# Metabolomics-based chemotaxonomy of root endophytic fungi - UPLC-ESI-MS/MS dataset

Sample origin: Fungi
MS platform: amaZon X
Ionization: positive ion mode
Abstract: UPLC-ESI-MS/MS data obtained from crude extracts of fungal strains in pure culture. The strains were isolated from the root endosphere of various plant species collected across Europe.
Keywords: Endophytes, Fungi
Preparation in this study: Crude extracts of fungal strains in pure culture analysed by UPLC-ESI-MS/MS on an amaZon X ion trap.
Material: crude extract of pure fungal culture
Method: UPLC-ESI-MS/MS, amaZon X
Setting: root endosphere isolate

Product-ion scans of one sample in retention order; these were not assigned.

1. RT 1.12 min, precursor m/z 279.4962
      m/z   int [%]
 107.1020        19
 119.1041        16
 121.0806        12
 135.0852        13
 145.0791        11
 149.1290        18
 157.1020        20
 158.0516        15
 170.1357        12
 171.1191        16
 177.0708        32
 208.0600        54
 208.9861        11
 261.1448        31
 262.2359        12
 263.2664        11
 264.0662       100
 265.0464        12

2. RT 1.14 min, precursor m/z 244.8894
      m/z   int [%]
 119.1378         6
 120.0660        96
 131.0229         8
 133.0612        12
 144.0605         7
 145.0798        10
 154.1377         8
 171.0167         7
 183.0219         7
 187.1726        17
 199.0991        19
 201.0672         8
 215.0768        23
 217.1216       100
 219.9593         7
 225.0519        21
 225.9204         9
 227.0600        15

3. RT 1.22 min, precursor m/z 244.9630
      m/z   int [%]
 120.0483        91
 131.1043        12
 143.9706        10
 144.1679        15
 160.9138        14
 171.0447        10
 172.0843        18
 172.9160        18
 186.2147       100
 187.1537        13
 189.1018        16
 199.1368        32
 215.0813        16
 217.0850        96
 225.1431        12
 225.9953        12
 227.1193        20
 228.0929        10

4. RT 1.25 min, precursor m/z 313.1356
      m/z   int [%]
 123.0789       100
 165.9284        50
 219.1609        79
 221.1780        41
 237.1492        52
 238.2364        77
 239.1131        47
 248.8968        43
 255.1661        48
 256.9818        53
 257.2094        60
 267.8431        71
 277.3251        59
 294.2970        41
 295.1538        50
 296.1165        53
 297.1977        45
 311.0220        43

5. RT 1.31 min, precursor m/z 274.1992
      m/z   int [%]
 144.0588        13
 242.0285       100
 243.0474         7
 255.0329         2
 256.0225        11

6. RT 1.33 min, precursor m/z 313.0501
      m/z   int [%]
 109.0918        53
 123.0391        73
 134.9135        70
 172.2216        96
 190.9020        40
 221.2767        40
 239.0464        79
 246.8032        49
 250.9864        39
 257.2292        74
 265.9591        46
 277.2187        52
 287.7844        40
 293.1947        40
 294.0187        51
 295.0363       100
 295.9046        47
 303.1785        44

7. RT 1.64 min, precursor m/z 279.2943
      m/z   int [%]
 121.0731        13
 135.0701        23
 149.1319        27
 156.9891        12
 157.1900        14
 170.0390        14
 171.1012        11
 177.1213        21
 181.0156        14
 191.0774        15
 207.1889        15
 208.0846        87
 243.2570        11
 258.9990        21
 260.0507        13
 261.1062        30
 263.2347        13
 264.0703       100

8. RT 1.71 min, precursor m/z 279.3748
      m/z   int [%]
 135.0952        29
 149.0766        16
 157.0869        66
 167.0076        16
 171.0230        22
 177.1281        34
 191.0076        19
 195.0294        17
 206.9566        17
 208.0421        92
 209.0834        22
 233.9426        17
 243.0799        26
 245.1506        18
 259.2883        24
 260.0347        16
 261.0669        31
 264.0743       100

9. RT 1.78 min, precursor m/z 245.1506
      m/z   int [%]
 120.0190       100
 144.1245        11
 147.0840        11
 169.0843        13
 171.0159        16
 181.1388        14
 185.1037        20
 187.1213        17
 199.2215        38
 201.0335        34
 209.0964        12
 209.9072        11
 215.1131        68
 217.0897        90
 225.0285        32
 226.0218        18
 227.0398        25
 228.0270        18

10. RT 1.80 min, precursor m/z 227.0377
      m/z   int [%]
 114.1248         6
 117.1468         4
 139.0478         3
 151.0833         4
 157.0480         4
 161.0842         4
 163.0261         4
 165.0840        10
 165.9898         4
 167.1303         8
 170.9590         5
 176.9592         4
 178.9664         5
 183.0144       100
 191.0862         4
 205.0047         8
 207.0573        44
 209.0889        29

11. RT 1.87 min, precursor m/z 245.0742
      m/z   int [%]
 120.1327       100
 131.0122         8
 145.0294        15
 154.1418        11
 159.0851        19
 173.1779        13
 185.0289         7
 186.2024        87
 187.1107        17
 196.9630         8
 199.0695        27
 200.1284         9
 201.9314        10
 209.0227        11
 217.0878        69
 225.1111        25
 226.9948        31
 242.9280        10

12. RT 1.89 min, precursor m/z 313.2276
      m/z   int [%]
 109.0836        51
 117.0217        35
 145.0381        38
 146.8660        39
 163.1133        36
 176.7821        49
 223.2188        45
 235.2344        46
 237.1500        74
 253.9277        79
 257.2453       100
 277.1539        38
 279.2030        39
 292.8618        43
 295.1612        97
 296.1236        40
 297.1449        36
 298.9932        33

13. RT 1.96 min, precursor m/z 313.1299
      m/z   int [%]
 122.9640        21
 133.0363        32
 136.9281        19
 147.0506        29
 219.1788        27
 237.1519        54
 251.0928        23
 257.0466        26
 271.2133        20
 277.1165        38
 279.1156        21
 280.2090        25
 283.1972        18
 285.0530        20
 292.9997        23
 295.2112       100
 297.1383        41
 310.0530        20

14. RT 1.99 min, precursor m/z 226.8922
      m/z   int [%]
 115.1429         5
 137.0597         9
 141.0668         3
 151.0577         3
 154.1457         2
 161.1363         5
 164.9870        12
 166.9853        14
 171.0530         6
 179.0337         7
 183.0146       100
 183.8809         3
 189.0524         3
 191.0148         7
 194.0220         5
 207.0218        13
 209.0508        42
 215.0529         5

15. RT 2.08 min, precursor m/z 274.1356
      m/z   int [%]
 117.0352         3
 143.0747         7
 144.0577       100
 145.0800         8
 189.0260         3
 209.1473         3
 211.1156         3
 227.0884         5
 227.8092         2
 228.0865         2
 242.0093        29
 243.0746         4
 245.1880         3
 254.0667         2
 255.1018        40
 256.0869        39
 257.1055         8

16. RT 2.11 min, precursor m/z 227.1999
      m/z   int [%]
 114.0529         3
 148.9904         5
 152.0667         5
 161.0741        10
 162.8988         6
 163.1736         7
 165.0675         4
 166.9468        19
 168.9317         9
 183.0283       100
 183.9301         7
 190.9282         3
 191.2454        11
 205.9287         4
 207.0261        19
 207.9452         4
 209.0968        21
 224.7413         3

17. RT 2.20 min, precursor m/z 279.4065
      m/z   int [%]
 121.1414        15
 135.0749        32
 145.1114        17
 151.1012        21
 155.0192        15
 157.0158        27
 159.0176        17
 163.0340        29
 169.9839        15
 171.1013        32
 177.0130        17
 191.1531        16
 208.0691        84
 234.0725        26
 243.1331        29
 261.0487        22
 263.2806        21
 264.0705       100

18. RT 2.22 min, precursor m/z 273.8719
      m/z   int [%]
 143.0428        14
 144.0455       100
 145.1254        11
 161.1028         2
 228.0016         4
 228.9730         2
 242.0229        13
 245.0488         7
 254.1283         4
 255.1500        29
 256.0895        41
 257.0359         9

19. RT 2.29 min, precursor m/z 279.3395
      m/z   int [%]
 109.1167        17
 135.0806        26
 145.0249        15
 149.0695        37
 157.0936        48
 159.0854        17
 166.0840        17
 170.0015        14
 171.1349        21
 195.1350        16
 207.0645        23
 208.0332        84
 209.0736        47
 223.1334        14
 243.0644        27
 261.0815        40
 261.9311        24
 264.0132       100

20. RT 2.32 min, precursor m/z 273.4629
      m/z   int [%]
 143.0866        14
 144.0270       100
 145.1115         7
 161.0918         2
 199.1206         2
 227.8227         4
 228.0660         2
 242.0429        12
 242.9282         2
 245.1516         4
 253.8226         2
 254.0293         3
 255.1318        27
 256.0844        44
 257.0602         3

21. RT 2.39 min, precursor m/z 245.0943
      m/z   int [%]
 103.0709         7
 120.0780       100
 144.1271         7
 172.2093         5
 186.2252        98
 187.1295         9
 191.1185         6
 199.0611        10
 200.0585         6
 201.0541        15
 209.2010         8
 215.1415         8
 216.8193        13
 217.0780        57
 225.0412         9
 226.9149         6
 227.1199         9
 228.1110         6

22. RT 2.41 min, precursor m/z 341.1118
      m/z   int [%]
 137.0016        38
 226.1027        40
 229.0615        52
 255.1424        41
 265.1454        79
 269.9276        75
 276.9987        49
 280.9783        62
 282.2778       100
 285.1517        51
 298.0842        54
 318.8496        92
 321.0510        47
 321.9855        67
 322.3604        44
 323.1951        70
 324.1742        66
 329.0218        82

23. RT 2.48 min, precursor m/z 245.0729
      m/z   int [%]
 109.0830         8
 120.0993       100
 123.1444         9
 156.9731         9
 173.0943         7
 185.1301        20
 186.1591        61
 187.1699        23
 189.0279         6
 199.0379        47
 201.1104        17
 208.9955        18
 215.0892        23
 215.9595         9
 217.1047        95
 225.0276         6
 227.0264        28
 227.9214         6

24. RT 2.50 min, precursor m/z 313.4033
      m/z   int [%]
 110.1028        44
 126.0843        57
 135.0748        47
 137.1274        78
 153.1412        59
 169.0656        56
 185.0143        48
 227.0039        53
 239.1985        97
 253.9979        62
 257.1286        67
 266.8347        43
 267.1789        48
 267.9590        44
 271.0534        64
 277.0380       100
 295.0367        99
 297.0186        91

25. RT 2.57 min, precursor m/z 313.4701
      m/z   int [%]
 109.1320        60
 123.0276        28
 133.0843        69
 159.1947        32
 172.1990        28
 184.0219        35
 214.0557        39
 249.9907        28
 253.9197        62
 257.2563       100
 258.1522        38
 267.0172        35
 277.0775        26
 294.2842        25
 295.0774        94
 295.2555        67
 296.0626        88
 297.1427        26

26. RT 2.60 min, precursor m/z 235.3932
      m/z   int [%]
 140.9996        33
 142.0527        17
 146.9966        36
 149.0580        30
 157.1249        31
 159.1014       100
 173.9906        27
 175.0772        88
 176.0413        35
 189.0956        88
 191.1152        75
 193.2408        18
 202.9106        30
 203.1090        48
 213.8601        17
 215.0200        17
 217.1078        63
 233.7717        22

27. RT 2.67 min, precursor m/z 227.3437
      m/z   int [%]
 114.0219        15
 121.0531        10
 135.0422        18
 137.0811        11
 153.1779         9
 164.9892        25
 165.9911         8
 166.9616         9
 167.1549        10
 171.0532        14
 182.0704        11
 183.0425       100
 190.9785        19
 191.9905        15
 206.9085        17
 207.1538        25
 209.0222        26
 209.2067        12

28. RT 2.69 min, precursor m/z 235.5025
      m/z   int [%]
 119.1437        57
 122.0844        23
 131.0634        25
 133.0221        17
 138.9958        18
 147.0866        50
 151.1700        17
 159.1059       100
 175.0530        45
 178.9266        21
 185.1031        59
 189.1151        78
 189.9436        82
 191.1261        88
 203.0062        57
 216.8341        19
 217.1131        30
 219.0217        16

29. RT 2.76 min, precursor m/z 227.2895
      m/z   int [%]
 100.0248         6
 137.1412        12
 153.0951        12
 165.1805         5
 165.9034         7
 168.8659        10
 180.1505         6
 181.1387        12
 181.9588         5
 183.0589       100
 184.0221         6
 185.0556        11
 186.9589         5
 189.0845         5
 207.0122        46
 208.0588        11
 209.1100        19
 209.9592         7

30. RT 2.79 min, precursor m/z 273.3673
      m/z   int [%]
 143.0484        28
 144.0461       100
 145.0142         9
 226.9284         2
 227.8988         5
 228.1211         3
 242.0209         7
 254.1564         3
 255.1008        35
 256.1309        51

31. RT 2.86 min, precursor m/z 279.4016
      m/z   int [%]
 107.0833        13
 109.1359        14
 121.0802        13
 135.0307        17
 149.0947        35
 157.0746        33
 167.0358        13
 171.0620        46
 177.0663        22
 181.1129        13
 193.0910        16
 208.0906        55
 209.0403        15
 241.2214        14
 243.0745        32
 243.2685        20
 264.0731       100
 264.9899        13

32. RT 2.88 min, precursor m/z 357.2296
      m/z   int [%]
 133.0695        55
 145.0238       100
 177.1344        44
 190.0195        26
 198.9906        26
 215.0886        31
 247.2761        37
 251.0175        32
 253.0224        31
 269.0771        95
 299.9916        33
 313.1662        64
 321.0262        33
 337.1837        39
 338.1054        27
 339.0417        42
 339.3295        61
 340.9932        34

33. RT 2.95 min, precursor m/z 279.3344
      m/z   int [%]
 121.1340        25
 135.0771        40
 136.1078        16
 149.0757        27
 157.0322        47
 159.1350        21
 163.0334        22
 167.0029        19
 171.1013        36
 173.0968        27
 177.1846        16
 181.0414        46
 206.9901        21
 208.0317       100
 209.0883        17
 230.9907        15
 261.1058        42
 264.0514        60

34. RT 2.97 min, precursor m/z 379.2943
      m/z   int [%]
 135.9735        92
 157.0584        70
 171.0209        41
 195.0775        63
 232.0222        36
 251.0059        53
 253.1765        61
 264.0593        47
 268.0610       100
 293.2300        36
 296.2432        39
 334.1318        69
 336.8972        35
 355.1768        46
 360.0142        66
 360.8721        37
 361.1871        66
 361.3314        51

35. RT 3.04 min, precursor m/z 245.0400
      m/z   int [%]
 120.1009       100
 144.0947        20
 161.0310        10
 171.1155         6
 172.0218         7
 185.0997        13
 186.1853        74
 187.1851         7
 199.0788        37
 200.0726         6
 215.0966        14
 216.9537        59
 217.1362        24
 224.8029        10
 225.0609        15
 225.9655        15
 227.1205        17
 242.8620        18

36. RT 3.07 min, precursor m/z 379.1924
      m/z   int [%]
 118.9281        49
 136.0379        50
 143.1052        46
 157.0448        57
 171.0865        97
 251.1235        38
 253.0903        55
 268.0806       100
 293.2230        56
 295.2379        40
 309.2048        35
 332.2255        42
 333.9310        77
 334.1475        78
 335.7672        35
 352.7720        36
 359.0222        35
 362.2452        65

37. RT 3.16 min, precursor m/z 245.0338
      m/z   int [%]
 105.0219         8
 120.1363        60
 121.0845        10
 130.0219         8
 145.1283        18
 172.1303        16
 172.9504        10
 186.1951        77
 187.1817        40
 199.1036        29
 199.9476        10
 209.1569        15
 215.1611        10
 217.0492       100
 226.1598        11
 226.8596        11
 227.0941         9
 228.0592        17

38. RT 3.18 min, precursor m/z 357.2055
      m/z   int [%]
 133.0880       100
 145.0284        36
 151.0820        38
 163.0970        24
 177.0771        21
 189.0085        66
 195.0766        51
 207.0029        27
 207.9420        20
 313.0994        45
 337.1120        48
 337.2913        19
 338.2036        17
 338.8859        57
 339.1089        26
 339.3077        28
 339.9097        20
 341.1984        36

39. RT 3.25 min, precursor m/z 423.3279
      m/z   int [%]
 123.0533        43
 239.0772        51
 243.1587        36
 291.9875        39
 317.0862        36
 325.9500        78
 361.8975        52
 370.8656        84
 379.0992        68
 379.9433        34
 382.0016        38
 383.1935        60
 386.1665        35
 401.3356        34
 403.9027       100
 404.2472        39
 405.1523        57
 406.0839        71

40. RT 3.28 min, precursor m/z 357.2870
      m/z   int [%]
 133.0256       100
 145.0899        62
 151.0301        15
 171.0326        15
 177.0769        19
 195.0881        37
 207.0812        21
 251.0624        65
 269.1183        32
 292.2725        14
 297.1123        14
 313.1188        35
 314.2178        31
 337.6658        21
 338.2329        16
 339.0371        44
 339.3263        25
 340.0248        38

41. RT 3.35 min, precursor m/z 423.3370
      m/z   int [%]
 184.8421        36
 295.1345        31
 316.1469        44
 334.1781        31
 354.7979        45
 361.1469        28
 362.1516        70
 379.0492        87
 387.7971        30
 396.3239        43
 398.0230        33
 399.0122        54
 404.1878        35
 404.7094        39
 405.1554       100
 406.2499        52
 407.0734        32
 420.1092        58

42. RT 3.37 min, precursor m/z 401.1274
      m/z   int [%]
 133.0968       100
 145.0296        53
 147.0504        33
 163.0840        30
 177.0332        59
 189.1242        31
 195.0145        24
 207.0763        71
 215.0479        27
 239.1678        14
 251.0929        51
 295.1185        52
 313.0951        60
 357.1582        25
 380.3061        15
 381.0700        24
 382.0241        22
 383.1936        23

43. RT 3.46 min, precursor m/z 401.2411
      m/z   int [%]
 133.0731       100
 145.0352        54
 147.1431        19
 151.0955         9
 163.0210        16
 177.0157        34
 189.0003        24
 195.0665        27
 207.1246        32
 215.1164        11
 251.1010        47
 295.1253        36
 313.1489        66
 339.0694         9
 355.8495        10
 357.1838        53
 383.0975        26
 384.1504        11

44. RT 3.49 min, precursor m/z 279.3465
      m/z   int [%]
 105.0972        14
 107.0497        16
 121.1134        15
 135.1129        29
 149.0009        29
 157.0992        24
 163.0900        22
 167.0035        25
 171.0257        32
 175.0353        20
 177.1274        23
 181.0875        28
 208.0580       100
 243.1677        14
 259.1775        37
 261.1518        14
 263.1566        14
 264.0520        92

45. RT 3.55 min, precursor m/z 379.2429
      m/z   int [%]
 150.1161        20
 160.1208        18
 195.1332        18
 196.9698        29
 199.0779        14
 213.0559        19
 253.1545        18
 273.0807        15
 295.2465        19
 307.1655        19
 319.0181        18
 334.1320        31
 336.1453        17
 355.7703        35
 359.0338        18
 360.0316        31
 361.0336       100
 361.9963        27

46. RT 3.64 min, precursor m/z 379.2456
      m/z   int [%]
 122.9906        29
 134.1326        43
 197.0182        44
 241.1017        33
 243.9920        30
 251.0837        45
 252.1531        31
 253.1168        33
 293.2357        34
 319.0288        48
 336.9260        32
 341.9906        35
 359.1602        85
 360.1158       100
 360.8181        36
 361.1062        72
 361.9621        51
 362.1277        32

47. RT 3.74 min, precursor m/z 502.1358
      m/z   int [%]
 439.1415        53
 440.1518        10
 447.9785         6
 450.9465         7
 453.0379         5
 456.9849        10
 457.9771         6
 459.0035        17
 465.9421        14
 467.0236         6
 468.9933        51
 469.9736        22
 484.0028       100
 484.9979        26
 486.0076         8
 486.9551        70
 487.9473        23
 489.0032         5

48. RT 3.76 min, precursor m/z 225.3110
      m/z   int [%]
 146.9273         2
 174.9760         6
 179.0428        49
 181.1725         4
 183.1461         3
 189.0327         4
 204.9615         5
 206.0302         4
 206.9832       100

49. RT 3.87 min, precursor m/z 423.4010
      m/z   int [%]
 202.9282        23
 215.0542        25
 218.9547        25
 239.1486        23
 274.1155        48
 317.2060        71
 333.1157        27
 336.2706        53
 360.9772        34
 362.0530        29
 362.8069        29
 363.2747        31
 378.1155        30
 379.1222       100
 390.9655        25
 398.2422        30
 404.0428        53
 405.0762        33

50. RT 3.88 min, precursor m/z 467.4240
      m/z   int [%]
 155.0533         9
 304.0530         5
 305.0587         5
 312.1753        12
 334.0842         6
 335.0676        10
 337.0954         8
 379.2231        18
 405.1529        21
 407.0222         5
 422.1413         7
 423.1656       100
 425.2185         7
 439.9283         5
 447.2917        17
 448.1728        83
 448.8323         6
 449.2156        15

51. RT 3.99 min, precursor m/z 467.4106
      m/z   int [%]
 205.0218        12
 261.0225         8
 284.2115        19
 317.0532        12
 335.0323        20
 361.1247        20
 379.1467        16
 380.1365        12
 405.2421        24
 405.3943        10
 423.1740       100
 424.1787        10
 435.9907        11
 438.1469        18
 448.1949        24
 448.9518        21
 450.0049        20
 451.0542        11

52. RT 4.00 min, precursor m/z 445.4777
      m/z   int [%]
 133.0766       100
 145.0529        38
 177.0436        42
 189.0649        34
 195.1038        39
 207.1443        26
 215.0679        52
 221.1510        31
 239.1078        41
 251.1071        67
 295.1119        46
 313.1375        15
 327.1296        17
 339.1476        46
 357.1761        57
 401.1550        98
 402.1564        13
 427.1782        26

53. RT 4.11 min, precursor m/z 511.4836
      m/z   int [%]
 199.0865         9
 256.9284         8
 259.0838         7
 261.0846        10
 273.1156         8
 293.0222         9
 333.0215         8
 335.3033         6
 361.0614         7
 377.1787         8
 379.0832        19
 405.1778        15
 423.1871        22
 423.9907         8
 449.1959         7
 467.1637       100
 491.8033        12
 492.1626        11

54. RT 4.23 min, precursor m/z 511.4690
      m/z   int [%]
 155.0516        10
 185.0533        14
 311.9908         9
 361.1157         7
 361.8344        11
 379.1279        15
 423.0220         7
 449.1156         8
 454.8970         6
 465.9592        12
 466.4595         9
 467.1678       100
 468.3497        14
 480.0226        23
 491.8341         9
 492.9908         7
 493.2123        16
 494.2408        12

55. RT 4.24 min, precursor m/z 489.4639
      m/z   int [%]
 145.0837        30
 171.0651        49
 177.0527        80
 189.0366       100
 195.0000        29
 215.0577        40
 239.1418        70
 251.0724        63
 252.1185        25
 283.1342        33
 295.1845        68
 327.1657        23
 339.1467        53
 357.1284        35
 383.1490        39
 401.1128        80
 445.1626        82
 446.1607        29

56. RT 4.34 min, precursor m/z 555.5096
      m/z   int [%]
 257.1754        13
 273.2416        13
 301.0972        14
 302.1469        10
 306.0847        10
 361.1426         9
 389.9905        25
 405.1275        24
 406.1791        11
 407.0866        16
 423.2428        10
 491.2932        38
 493.1870        51
 495.1507        10
 511.2304       100
 513.3339         9
 537.1155        10
 540.9938        11

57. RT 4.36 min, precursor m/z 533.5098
      m/z   int [%]
 171.0811        17
 177.0432        80
 189.1236        17
 215.0863        92
 221.0779        47
 239.1020        54
 251.0838        46
 283.1136        45
 295.1503        19
 327.1527        20
 339.1576        31
 401.2872        25
 427.2540        32
 445.1798        70
 471.2669        20
 489.2020       100
 515.2332        25
 516.1300        22

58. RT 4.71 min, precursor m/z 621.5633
      m/z   int [%]
 177.0787        28
 215.0755        97
 221.0558        46
 239.0684        52
 277.0985        25
 283.1088        57
 308.9738        23
 327.1207        28
 339.0579        30
 383.0619        39
 427.2688        84
 471.1440        22
 489.2609        28
 515.1935        32
 533.1099        74
 534.1885        32
 577.2372       100
 603.2901        33

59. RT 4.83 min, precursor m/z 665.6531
      m/z   int [%]
 194.9818        41
 215.1034       100
 259.0618        38
 265.1302        36
 274.9289        39
 283.1099        67
 327.1602        37
 364.8035        34
 371.1716        53
 427.1077        47
 489.2068        30
 577.1212        74
 577.2927        61
 594.4618        55
 621.1842        68
 631.2305        43
 646.0049        35
 647.1650        79

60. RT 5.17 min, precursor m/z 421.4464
      m/z   int [%]
 133.1215        93
 177.0666        84
 214.0844        61
 226.8163        58
 227.8615        47
 228.8446        59
 236.1147        84
 327.1298        44
 343.1760        36
 357.9207        54
 371.1190        35
 388.9821        37
 399.1413        40
 401.7827        48
 402.1051       100
 403.0322        65
 404.0566        47
 411.2029        48

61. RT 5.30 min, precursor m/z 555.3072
      m/z   int [%]
 405.2069        22
 412.1152        43
 423.1750        29
 450.0150        21
 451.1439        24
 478.1249        28
 492.9855        31
 493.9458        26
 495.0616        84
 510.8962        25
 511.2318       100
 519.1294        40
 534.9647        27
 535.9902        94
 536.2941        44
 537.0972        25
 537.9401        41
 538.9950        33

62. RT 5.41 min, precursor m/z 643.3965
      m/z   int [%]
 449.1285        40
 471.1156        41
 488.0580        25
 493.1980        32
 511.0731        19
 579.1611        20
 579.9564        25
 581.1652        46
 599.2283        89
 599.3905        21
 600.1625        21
 623.2156        73
 624.0571       100
 624.3193        22
 625.1385        61
 626.2089        35
 634.9281        22
 641.1959        34

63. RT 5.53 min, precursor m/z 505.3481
      m/z   int [%]
 267.1200        24
 268.1186         7
 295.1347       100
 296.1541        16
 318.0763         3
 323.1143        71
 324.1177        11
 378.0102        14
 378.9901         4
 380.0277         5
 418.0944         4
 444.1485         4
 469.1809        11
 486.1209         5
 487.1140        25
 488.2034         8
 489.2173        67
 490.3490         6

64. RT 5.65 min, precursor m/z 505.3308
      m/z   int [%]
 267.0928        14
 295.1177        64
 296.1308         9
 318.0945         4
 323.1026        24
 378.0319        13
 379.0909         6
 379.9717         5
 443.1497         6
 459.1483        29
 460.1250         8
 461.1460        17
 469.1072         8
 478.0916         5
 487.1421        20
 488.1500         9
 489.2232       100
 490.2866         5

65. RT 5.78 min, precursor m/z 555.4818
      m/z   int [%]
 423.1447        24
 449.0786        22
 467.2035        36
 492.0669        38
 493.1399        36
 493.9579        23
 495.1032        27
 511.2451       100
 512.1273        29
 518.2844        21
 520.0294        24
 521.0880        40
 522.8972        21
 536.1412        34
 536.9773        30
 538.1262        24
 539.0855        39
 539.9135        28

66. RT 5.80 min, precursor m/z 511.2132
      m/z   int [%]
 361.1100        28
 367.1352        27
 377.0904        32
 391.9863        25
 447.0112        27
 449.0111        31
 449.2126        46
 451.0597        47
 464.0880        32
 467.1926        82
 474.1736        30
 476.0467        47
 491.2106        98
 492.1326       100
 493.1051        92
 494.0168        28
 494.2182        31
 495.0392        25

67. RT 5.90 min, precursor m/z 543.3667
      m/z   int [%]
 168.0045         2
 193.0102         2
 253.0197        15
 338.1077        11
 398.0853       100
 399.1062        15
 400.1884         5
 483.1809        10
 527.1472         3

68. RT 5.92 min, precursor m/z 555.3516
      m/z   int [%]
 288.9566        22
 412.1548        34
 467.1389        30
 468.1385        23
 492.1523        21
 493.1516        21
 511.1447        96
 512.1554        28
 517.9059        22
 519.9602        22
 523.1829        22
 525.2635        21
 535.9813        47
 536.2515        35
 537.2180       100
 537.9956        22
 539.1312        46
 545.5931        31

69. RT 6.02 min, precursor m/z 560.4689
      m/z   int [%]
 195.1423        25
 196.0588         4
 223.1123        50
 224.1110        10
 251.0770        21
 252.1013         3
 269.0505         3
 415.1106         3
 433.1058         2
 514.1385         2
 524.1450        38
 525.1602         9
 541.2023         3
 542.1997       100
 543.1827        22
 544.1799         4

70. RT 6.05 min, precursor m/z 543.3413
      m/z   int [%]
 245.0990         2
 398.1061        21
 399.1648         3
 498.0453         2
 524.1715         5
 525.0852       100
 526.1040        34
 527.1525         4

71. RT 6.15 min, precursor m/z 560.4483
      m/z   int [%]
 195.1305        24
 223.1017        39
 251.1042        13
 252.1314         5
 386.0781         8
 498.0122         5
 523.1385         4
 524.1996        32
 525.1575         6
 526.9400         5
 528.1520         4
 530.0005         4
 531.0969         4
 540.5076         4
 541.1833        21
 542.2034       100
 543.1641        30
 543.9862         7

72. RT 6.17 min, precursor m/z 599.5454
      m/z   int [%]
 325.9594        23
 327.1781        16
 331.1731        20
 388.4293        19
 408.1045        25
 418.9901        17
 432.8503        17
 434.2588        19
 456.1143        23
 527.2222        16
 537.3619        19
 553.1279        36
 555.2146        75
 568.9587        20
 570.2319        35
 580.1331        44
 581.1365       100
 582.2043        41

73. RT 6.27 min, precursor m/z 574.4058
      m/z   int [%]
 209.1656        33
 210.1022         5
 237.1155        80
 238.1242        16
 265.0684        20
 266.0677         5
 428.1413         5
 442.1618         8
 444.2176         6
 510.2262         8
 511.2093         6
 513.1395         3
 538.2706        26
 539.1666        11
 555.1495         8
 556.1707       100
 557.1503        36
 558.2344         6

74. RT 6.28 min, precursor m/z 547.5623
      m/z   int [%]
 232.9297         7
 234.9405         4
 292.9561         5
 299.9878         4
 359.9906        18
 361.0142         6
 361.9927         7
 420.0152       100
 421.0476        18
 422.0167        39
 460.0145         9
 461.0679         2
 462.0773         5
 483.1676         2
